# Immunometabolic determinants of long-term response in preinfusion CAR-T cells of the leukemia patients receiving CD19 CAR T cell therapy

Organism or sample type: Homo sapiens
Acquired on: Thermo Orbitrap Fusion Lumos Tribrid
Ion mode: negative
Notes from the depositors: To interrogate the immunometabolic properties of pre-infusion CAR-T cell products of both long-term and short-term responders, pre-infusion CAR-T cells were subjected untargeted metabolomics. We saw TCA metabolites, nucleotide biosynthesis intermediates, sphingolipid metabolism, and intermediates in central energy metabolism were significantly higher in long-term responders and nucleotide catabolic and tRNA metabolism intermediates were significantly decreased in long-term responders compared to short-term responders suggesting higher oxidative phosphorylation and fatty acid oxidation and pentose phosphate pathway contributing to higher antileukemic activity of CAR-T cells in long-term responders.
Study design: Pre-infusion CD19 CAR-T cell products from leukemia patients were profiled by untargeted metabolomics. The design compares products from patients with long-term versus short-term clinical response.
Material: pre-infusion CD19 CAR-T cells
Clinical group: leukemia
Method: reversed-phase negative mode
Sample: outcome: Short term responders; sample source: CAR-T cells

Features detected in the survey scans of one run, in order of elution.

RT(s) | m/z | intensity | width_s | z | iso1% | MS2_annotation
709 | 202.0900 | 5.5e6 | 13 | - | - |
709 | 202.0642 | 3.7e6 | 5 | - | - |
709 | 202.0879 | 2.0e6 | 10 | - | - |
709 | 250.9954 | 4.3e5 | 12 | - | - |
709 | 202.0931 | 3.0e6 | 13 | - | - |
709 | 202.0993 | 1.1e6 | 4 | - | - |
709 | 226.9952 | 7.2e5 | 13 | - | - | C5H2F7O2-
709 | 201.3521 | 5.0e5 | 6 | - | - |
709 | 176.9983 | 4.6e5 | 14 | - | - | C4H2F5O2-
709 | 202.8094 | 4.6e5 | 11 | - | - |
709 | 356.9999 | 4.4e5 | 13 | - | - |
709 | 368.9998 | 4.2e5 | 13 | - | - |
709 | 441.0000 | 3.7e5 | 12 | - | - |
709 | 278.9739 | 3.5e5 | 9 | - | - |
710 | 265.1483 | 2.4e6 | 3 | 1 | 12 | C12H25O4S-
710 | 341.0053 | 4.9e5 | 14 | - | - |
710 | 358.9963 | 4.5e5 | 13 | - | - |
710 | 291.0079 | 4.3e5 | 13 | - | - |
710 | 418.9974 | 3.9e5 | 13 | - | - |
710 | 405.0179 | 3.9e5 | 13 | - | - |
710 | 423.0091 | 3.8e5 | 13 | - | - |
710 | 146.9663 | 4.0e6 | 12 | - | - |
710 | 144.9921 | 1.2e6 | 11 | - | - |
710 | 244.9859 | 4.3e5 | 9 | - | - |
710 | 391.0027 | 4.0e5 | 13 | - | - |
711 | 130.9928 | 1.1e6 | 11 | - | - |
711 | 194.9894 | 9.2e5 | 10 | - | - |
711 | 180.9900 | 6.8e5 | 9 | - | - |
711 | 180.0341 | 5.9e5 | 11 | - | - | C5H10NO4S-
711 | 276.9927 | 4.8e5 | 13 | - | - |
711 | 192.9901 | 4.5e5 | 10 | - | - |
711 | 373.0116 | 4.3e5 | 13 | - | - |
711 | 326.9903 | 3.9e5 | 12 | - | - |
711 | 142.9929 | 3.5e5 | 13 | - | - |
711 | 112.9858 | 8.1e6 | 13 | 1 | 2 | C2F3O2-
711 | 162.9828 | 5.5e5 | 9 | - | - |
711 | 308.9988 | 5.2e5 | 13 | - | - |
711 | 259.0015 | 4.5e5 | 14 | - | - |
712 | 202.1088 | 5.3e5 | 11 | - | - |
713 | 202.0963 | 2.3e6 | 11 | - | - |
713 | 201.6832 | 1.2e6 | 8 | - | - |
713 | 808.3130 | 7.5e5 | 10 | - | - |
713 | 202.0361 | 6.2e5 | 5 | - | - |
713 | 202.1056 | 5.9e5 | 14 | - | - |
713 | 201.0717 | 3.8e5 | 12 | - | - |
713 | 134.8949 | 3.5e5 | 10 | - | - |
714 | 339.2005 | 2.2e6 | 5 | 1 | 22 |
714 | 129.9760 | 9.7e5 | 5 | - | - |
714 | 202.4726 | 8.0e5 | 8 | - | - |
715 | 297.1533 | 3.6e6 | 3 | 1 | 15 | C16H25O3S-
715 | 311.1691 | 9.4e5 | 8 | 1 | 21 |
715 | 248.0802 | 5.6e5 | 6 | 2 | 22 |
715 | 885.5515 | 3.9e5 | 6 | 1 | 54 |
715 | 201.6871 | 4.4e5 | 4 | - | - |
715 | 197.9642 | 3.9e5 | 7 | - | - |
716 | 333.9385 | 3.7e5 | 5 | - | - |
717 | 248.9607 | 1.4e6 | 4 | - | - |
717 | 316.9483 | 1.2e6 | 4 | 1 | 6 |
717 | 384.9359 | 8.2e5 | 4 | 1 | 6 |
717 | 520.9106 | 5.3e5 | 3 | - | - |
717 | 180.9734 | 5.2e5 | 5 | - | - |
717 | 134.0475 | 4.1e5 | 21 | - | - | Adenine, C5H5N5 [M-H]-
717 | 452.9235 | 7.1e5 | 4 | - | - |
717 | 588.8983 | 4.1e5 | 3 | - | - |
718 | 116.9287 | 2.4e6 | 15 | - | - |
718 | 144.9237 | 1.1e6 | 8 | - | - |
718 | 100.9337 | 8.1e5 | 4 | - | - |
718 | 115.9209 | 1.3e6 | 6 | - | - |
722 | 158.9788 | 1.7e6 | 4 | 1 | 12 |
722 | 173.9265 | 7.2e5 | 5 | - | - |
722 | 129.9365 | 5.9e5 | 3 | 1 | 17 |
723 | 192.9293 | 9.0e5 | 5 | 1 | 4 |
723 | 146.9236 | 7.8e5 | 4 | - | - |
723 | 288.9368 | 7.6e5 | 3 | 1 | 17 |
723 | 242.9436 | 4.5e5 | 5 | - | - |
723 | 134.0474 | 4.0e5 | 3 | - | - | Adenine, C5H5N5 [M-H]-
723 | 174.9563 | 8.4e6 | 3 | 1 | 3 |
723 | 304.9142 | 1.4e6 | 3 | 1 | 6 |
723 | 146.9614 | 9.5e5 | 3 | - | - |
723 | 322.8870 | 8.2e5 | 3 | - | - |
723 | 115.9209 | 6.3e5 | 4 | - | - |
723 | 804.5762 | 3.5e5 | 5 | 1 | 48 |
723 | 324.8825 | 3.5e5 | 3 | - | - |
724 | 802.5612 | 3.6e5 | 5 | 1 | 49 |
725 | 231.9318 | 5.2e5 | 13 | 1 | 11 |
739 | 146.9661 | 5.1e5 | 10 | - | - |
743 | 197.8091 | 4.7e6 | 5 | 1 | 2 |
743 | 195.8120 | 3.9e6 | 5 | 1 | 2 |
743 | 205.8393 | 1.1e6 | 6 | 1 | 2 |
743 | 160.8425 | 5.6e5 | 4 | 1 | 3 |
746 | 243.8995 | 4.6e5 | 4 | - | - |
757 | 235.9261 | 1.4e6 | 139 | 1 | 4 |
759 | 174.9562 | 4.7e5 | 139 | - | - |
759 | 205.8390 | 3.7e5 | 139 | - | - |
759 | 207.8363 | 3.5e5 | 139 | - | - |
759 | 145.9309 | 3.8e5 | 139 | 1 | 2 |
766 | 134.0473 | 1.5e6 | 166 | 1 | 5 | Adenine, C5H5N5 [M-H]-
775 | 207.9306 | 5.8e5 | 139 | - | - |
883 | 190.9287 | 5.2e5 | 139 | - | - |
